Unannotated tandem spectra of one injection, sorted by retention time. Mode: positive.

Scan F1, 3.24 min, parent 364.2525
57.0726  153; 253.2502  355;
254.2546  373; 255.2601  699;
273.2769  109; 323.2261  9999;
327.2896  397; 328.2988  255;
329.2953  4587; 341.2371  542;
347.3066  3332; 364.2479  396

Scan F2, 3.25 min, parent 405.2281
237.2316  321; 323.2249  9999;
341.2353  517; 345.2153  121;
364.2505  868; 405.2277  2052

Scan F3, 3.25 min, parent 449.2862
59.0625  2004; 104.9931  889;
307.2482  319; 315.2266  445;
315.2375  290; 367.2833  9999;
389.2625  2612; 405.2675  261;
408.3069  119; 414.3346  137;
449.2849  3357

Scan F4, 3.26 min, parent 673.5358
329.2421  9999; 367.2829  1865;
389.2638  562; 613.5104  129;
673.5357  5742

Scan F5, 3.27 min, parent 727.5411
309.2097  1028; 323.2244  300;
383.2506  626; 443.2669  2397;
544.4055  111; 607.4957  297;
667.5172  9999; 668.3964  147;
686.4875  119; 727.5370  1860

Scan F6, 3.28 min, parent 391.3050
57.0725  185; 71.0872  275;
113.1337  228; 121.0294  184;
149.0233  9999; 167.0338  1446;
261.1472  234; 279.1582  878;
350.3065  266

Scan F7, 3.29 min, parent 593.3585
251.0469  275; 277.2217  160;
279.1238  97; 307.1110  169;
307.1208  270; 308.2622  68;
363.1729  1518; 414.2077  78;
419.2386  1031; 464.2084  83;
475.2891  792; 520.2740  198;
520.3024  220; 533.2451  89;
533.3070  178; 537.2916  134;
558.3910  137; 576.3558  928;
576.4834  416; 593.3658  9999

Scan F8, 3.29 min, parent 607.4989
165.0949  102; 301.1397  9999;
323.2269  4819; 329.2436  5663;
329.3354  147; 341.2345  200;
431.3903  225; 435.2478  141;
547.2471  375; 572.3937  162;
607.4979  4772

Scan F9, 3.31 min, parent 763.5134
184.0721  1411; 309.2184  1751;
383.2282  244; 383.2540  1583;
401.2552  374; 401.2714  1371;
419.2307  1019; 419.2742  765;
419.3466  765; 557.1644  881;
580.4196  900; 616.1622  1081;
616.1847  9999; 616.2302  927;
629.4300  1874; 629.4565  312;
630.4236  312; 630.4661  312;
635.4960  627; 653.4970  1272;
653.5241  955; 690.3886  327;
690.4962  1962; 703.3245  990;
703.4573  2311; 703.5341  990;
704.3826  991; 704.4084  991;
704.4254  991; 705.4540  991;
705.4771  496; 705.5020  7203;
727.5010  672; 727.5304  2182;
727.5544  3022

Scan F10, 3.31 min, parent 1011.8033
309.2165  261; 401.2792  115;
653.5115  195; 667.3505  148;
667.5149  9550; 727.5135  360;
727.5339  831; 727.5687  154;
949.5592  176; 951.5883  235;
951.6153  177; 951.6549  589;
951.7363  706; 951.8177  177;
980.9172  239; 1011.8005  9999

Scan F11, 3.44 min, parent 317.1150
59.0601  417; 59.0662  117;
71.0884  86; 128.9491  669;
145.0978  61; 205.2021  146;
213.0455  446; 216.0912  524;
233.1906  622; 233.2008  389;
256.9648  1756; 271.0430  503;
282.2531  342; 298.9515  440;
317.1153  9999

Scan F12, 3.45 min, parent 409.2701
57.0718  269; 71.0869  338;
72.0897  105; 113.1317  337;
149.0228  9965; 150.0272  4148;
150.0504  194; 167.0330  1687;
168.0371  1055; 261.1469  189;
262.1488  566; 279.1624  603;
280.1625  910; 338.2511  140;
349.2393  1658; 391.2773  183;
392.2881  9999; 409.2699  1863

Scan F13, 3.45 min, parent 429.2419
59.0629  4172; 88.1147  95;
102.1301  74; 104.9904  57;
128.9526  84; 165.0873  95;
366.9498  141; 368.8909  142;
429.2409  9999

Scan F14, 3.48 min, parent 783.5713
392.0544  105; 393.2968  9999;
413.2656  4179; 783.5671  6078

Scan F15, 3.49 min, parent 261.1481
98.9751  9999; 99.9822  4341;
121.0955  478; 140.0016  2569;
140.9710  516; 141.0054  2579;
154.9127  2162; 157.0934  2722;
159.0031  7118; 159.0364  4108;
160.0043  2198; 160.0379  5767;
200.0173  2456; 261.1504  4210

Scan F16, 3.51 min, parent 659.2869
341.3393  72; 381.1824  76;
381.4190  1246; 597.8322  71;
599.1805  95; 599.2461  95;
599.2910  95; 618.1747  597;
641.1929  74; 650.9514  111;
650.9778  195; 657.1647  100;
659.2909  9999

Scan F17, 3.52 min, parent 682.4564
59.0630  789; 119.0864  1491;
133.0624  1392; 237.1595  251;
237.1718  143; 307.1221  245;
369.3509  268; 397.2057  186;
411.1621  378; 411.1830  94;
411.2001  378; 429.1873  289;
531.2713  2904; 531.2969  322;
545.2484  1033; 608.2665  918;
609.2606  115; 614.1782  346;
614.1932  461; 622.1957  1974;
622.2415  465; 622.3032  116;
622.3307  523; 637.3568  235;
664.3735  600; 665.3193  1440;
665.3536  3902; 665.4824  1141;
682.4563  9999

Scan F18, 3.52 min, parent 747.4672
163.1108  583; 177.0949  528;
178.0929  158; 184.0743  188;
219.1726  310; 276.0948  1581;
294.1093  609; 382.1207  123;
382.1460  324; 400.1472  579;
413.2624  144; 438.1978  1439;
456.2099  260; 506.1916  3518;
506.2258  294; 544.2473  1030;
562.2579  4953; 600.3016  759;
600.3243  406; 616.1727  157;
618.3196  9999; 674.3790  4482;
726.9877  170; 730.4328  2318;
730.4748  384; 747.4780  9994

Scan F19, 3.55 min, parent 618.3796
88.1124  1623; 119.0835  93;
219.1807  72; 397.2028  54;
531.2619  108; 531.2863  116;
558.1695  178; 559.1469  249;
559.1782  569; 562.2418  64;
618.3774  9999

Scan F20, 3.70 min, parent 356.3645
57.0735  167; 59.0627  9999;
59.0854  127; 88.1127  674;
88.1196  104; 100.1188  110;
128.9532  376; 129.0670  188;
149.0213  292; 161.0972  654;
191.1800  305; 206.0848  317;
249.1859  1423; 253.0068  176;
253.1337  263; 256.1234  353;
296.2070  190; 303.3191  289;
321.2520  297; 338.3412  711;
339.0137  406; 339.2847  203;
339.2996  203; 339.3319  1051;
339.3633  102; 356.3616  9135

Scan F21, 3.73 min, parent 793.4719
149.0956  253; 163.1103  752;
184.0739  256; 217.1621  426;
219.1736  5795; 220.0932  205;
278.1130  233; 304.0925  1024;
306.1138  138; 322.1039  1449;
346.1739  163; 413.2736  322;
428.1313  164; 428.1531  205;
468.2129  688; 484.2012  540;
524.2764  1394; 540.2706  751;
562.2419  255; 590.2383  421;
618.3188  251; 630.3095  431;
631.3388  152; 646.3082  920;
686.3800  194; 702.3748  254;
733.2384  146; 733.2743  255;
733.2975  314; 733.3165  182;
742.4214  138; 742.4594  238;
759.4645  2132; 775.4561  239;
790.9418  166; 793.4759  9999

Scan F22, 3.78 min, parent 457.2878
59.0628  223; 83.0845  192;
88.1100  248; 155.0441  263;
289.0985  1256; 323.2276  854;
337.2349  1758; 337.2520  429;
345.1653  3786; 345.9264  294;
374.8647  409; 397.2444  420;
397.2757  420; 397.3000  1157;
401.2208  9418; 401.2702  317;
415.2656  323; 416.2654  699;
416.2888  323; 440.2570  332;
457.2845  9999

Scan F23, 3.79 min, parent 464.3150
74.0979  5712; 85.0983  127;
88.1137  468; 149.0233  202;
181.0220  1160; 341.0062  153;
343.0187  256; 370.3273  159;
402.8621  222; 423.3216  2561;
429.0887  114; 429.3836  515;
435.3047  173; 447.2439  175;
447.2893  9999; 464.3180  5039

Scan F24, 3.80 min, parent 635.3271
163.1114  193; 215.1429  55;
219.1733  314; 223.0509  90;
271.2013  105; 279.1148  204;
297.1261  59; 335.1818  128;
361.0972  226; 411.0656  60;
417.1599  92; 467.1363  662;
523.1991  1481; 579.2644  1828;
618.1590  53; 618.1928  78;
618.4189  56; 635.3248  9999

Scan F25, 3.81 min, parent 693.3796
59.0624  343; 184.0714  62;
301.1406  460; 302.1436  592;
303.1469  265; 413.2675  930;
414.2693  1888; 415.2728  1704;
633.1667  137; 633.1881  72;
693.3785  9999

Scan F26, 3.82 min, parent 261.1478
98.9744  9999; 99.9728  2733;
159.9973  1729; 160.0369  5619;
178.9516  4571; 180.1099  917;
188.0961  1874; 200.0692  3865;
201.1177  969; 202.1033  3886;
244.1305  1068; 244.1558  2135

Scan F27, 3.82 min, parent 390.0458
59.0597  597; 83.0868  707;
111.0952  546; 119.0841  565;
129.0494  1910; 149.0209  1579;
169.0903  1682; 187.1460  354;
223.1992  5800; 243.1798  807;
263.2453  1680; 349.0684  5078;
355.1638  1950; 355.1997  488;
355.2520  4772; 355.2788  7558;
355.2989  975; 355.3231  6586;
373.3187  9999

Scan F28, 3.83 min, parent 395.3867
55.0544  256; 59.0662  66;
83.0874  315; 90.0679  82;
109.1031  541; 117.1044  747;
123.1186  431; 125.1310  290;
128.9509  189; 137.1362  404;
149.0193  632; 150.0266  423;
151.0255  954; 152.0322  319;
179.1773  115; 207.2130  497;
261.0361  697; 301.1485  449;
332.9790  630; 377.1192  1005;
377.1383  838; 377.3577  168;
378.3535  1343; 395.3926  9999

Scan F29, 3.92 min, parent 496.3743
62.0635  135; 104.1086  126;
142.0245  54; 153.0544  167;
173.0230  55; 183.0660  104;
184.0730  463; 283.1797  113;
301.1386  50; 302.1332  60;
307.2422  51; 313.2865  55;
349.2359  65; 355.3545  223;
363.2897  66; 380.3713  54;
383.3333  102; 391.2871  57;
413.2734  134; 414.2705  2206;
419.3512  637; 435.3199  51;
435.3345  75; 453.3354  1042;
461.3614  1122; 478.2304  78;
478.3680  1101; 478.4704  61;
479.2441  53; 479.3671  81;
479.3878  61; 479.4759  129;
496.3689  9999

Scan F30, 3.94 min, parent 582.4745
88.1141  5169; 104.1082  312;
119.0840  1051; 120.0876  1039;
159.0813  231; 167.0428  316;
185.0770  333; 189.0769  736;
203.1112  349; 301.1399  2043;
301.1612  318; 302.1349  1382;
302.1510  798; 303.1479  2023;
304.1584  1387; 413.2623  591;
414.2703  1120; 416.8404  250;
431.2937  254; 444.2737  387;
445.2842  258; 445.3170  1291;
495.2249  238; 520.8388  558;
538.9478  284; 538.9805  568;
547.5203  286; 564.3721  581;
564.4526  581; 565.2783  1018;
565.3029  436; 565.3356  436;
565.3806  9999; 565.4489  727

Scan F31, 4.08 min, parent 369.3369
57.0736  431; 59.0644  1045;
69.0704  316; 71.0854  241;
81.0676  514; 85.0664  1637;
85.1040  834; 88.1137  1238;
89.1150  1284; 90.1219  814;
102.0873  721; 164.9459  480;
164.9567  2507; 184.1667  129;
192.9544  529; 266.9776  9999;
267.2606  622; 285.2785  482;
301.1335  2159; 324.3088  171;
369.3363  8940

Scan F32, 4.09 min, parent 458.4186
71.0938  628; 88.0798  743;
88.1126  8769; 119.0884  406;
130.1663  106; 133.0882  430;
139.0710  220; 180.1039  125;
190.1659  385; 207.1730  134;
291.2343  318; 301.1342  1050;
315.1718  662; 317.3152  663;
333.3058  340; 334.3140  341;
335.3142  2302; 352.3274  961;
353.3377  1800; 361.3329  177;
385.2781  183; 423.3073  767;
423.3427  1793; 441.3053  1174;
441.3348  2851; 441.3569  2614;
458.4176  9999

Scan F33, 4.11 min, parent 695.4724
219.1729  3344; 269.0903  139;
415.2616  109; 433.1182  142;
460.2791  237; 489.1720  135;
566.3113  103; 580.5358  9999;
617.1710  133; 622.3713  149;
633.8638  140; 636.1772  125;
678.4405  1649; 678.5219  269;
695.4796  3347

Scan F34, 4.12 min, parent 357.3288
57.0720  136; 59.9929  81;
74.1009  146; 88.1112  94;
98.9764  94; 116.0543  160;
128.9595  61; 130.1589  2270;
172.1172  767; 175.0085  92;
186.2251  171; 228.1748  58;
256.9670  529; 269.0706  51;
279.1886  52; 294.9436  116;
295.0229  53; 296.9686  120;
297.9886  53; 316.1881  154;
339.3090  57; 340.1913  85;
340.3218  71; 340.3478  256;
341.0935  2060; 357.3293  9999

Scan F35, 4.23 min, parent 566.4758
88.1126  2452; 135.1173  163;
147.1166  293; 149.1330  128;
161.1325  197; 165.1604  129;
177.1600  126; 203.1792  108;
205.1963  126; 215.1781  132;
219.2104  102; 233.2291  138;
243.2108  118; 257.2285  195;
259.2294  135; 259.2412  145;
287.2773  195; 288.2626  128;
295.2280  108; 313.2849  104;
327.2518  125; 369.3511  9999;
391.3212  124; 415.2833  325;
419.3528  142; 479.3671  487;
479.3910  326; 531.4608  232;
549.3508  300; 549.4309  123;
549.4666  211

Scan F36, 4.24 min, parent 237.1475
57.0720  1115; 67.0295  163;
88.1113  718; 98.9768  2225;
111.0481  157; 113.9489  159;
139.0383  893; 139.0493  579;
153.0893  246; 154.9766  823;
158.9923  556; 159.0024  803;
159.0382  677; 178.0746  332;
195.1021  9999; 195.1528  487;
195.9543  871; 220.1275  222;
237.1499  5893

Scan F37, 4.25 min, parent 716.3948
119.0861  1335; 133.0639  204;
263.1269  117; 271.1359  119;
285.1658  143; 303.1689  110;
325.1613  98; 325.3242  120;
326.3375  215; 326.3543  177;
383.2203  106; 391.2907  304;
395.2129  180; 411.1946  343;
413.2767  123; 417.2262  262;
431.2307  1586; 437.1980  107;
479.1827  165; 497.2364  121;
539.2722  659; 563.2840  1611;
565.3015  3393; 601.5327  200;
614.1824  2419; 617.1719  315;
656.1451  147; 656.1605  232;
656.3533  139; 672.1428  305;
674.1340  94; 699.3764  8715;
699.4651  96; 699.5082  144;
699.5361  271; 716.4005  9999

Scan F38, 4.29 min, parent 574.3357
59.0630  100; 149.0219  4836;
205.0853  3576; 279.1588  9999;
296.1882  403; 557.4544  525

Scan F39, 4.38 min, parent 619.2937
88.1149  83; 117.0094  184;
185.0766  60; 229.0610  50;
341.1561  82; 361.1624  176;
475.3396  97; 533.2118  179;
533.2365  128; 559.1794  218;
560.1510  114; 560.1730  166;
563.2057  88; 563.2351  491;
589.2776  1180; 602.3967  109;
602.4473  218; 617.3440  92;
619.2921  9999

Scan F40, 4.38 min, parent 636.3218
59.0625  195; 117.0089  100;
563.2461  136; 589.2860  878;
619.2913  9999; 636.3280  1492

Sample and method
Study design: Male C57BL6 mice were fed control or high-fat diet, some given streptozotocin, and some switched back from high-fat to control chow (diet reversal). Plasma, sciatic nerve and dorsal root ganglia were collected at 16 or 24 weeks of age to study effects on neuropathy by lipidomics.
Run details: run type: pooled QC
Data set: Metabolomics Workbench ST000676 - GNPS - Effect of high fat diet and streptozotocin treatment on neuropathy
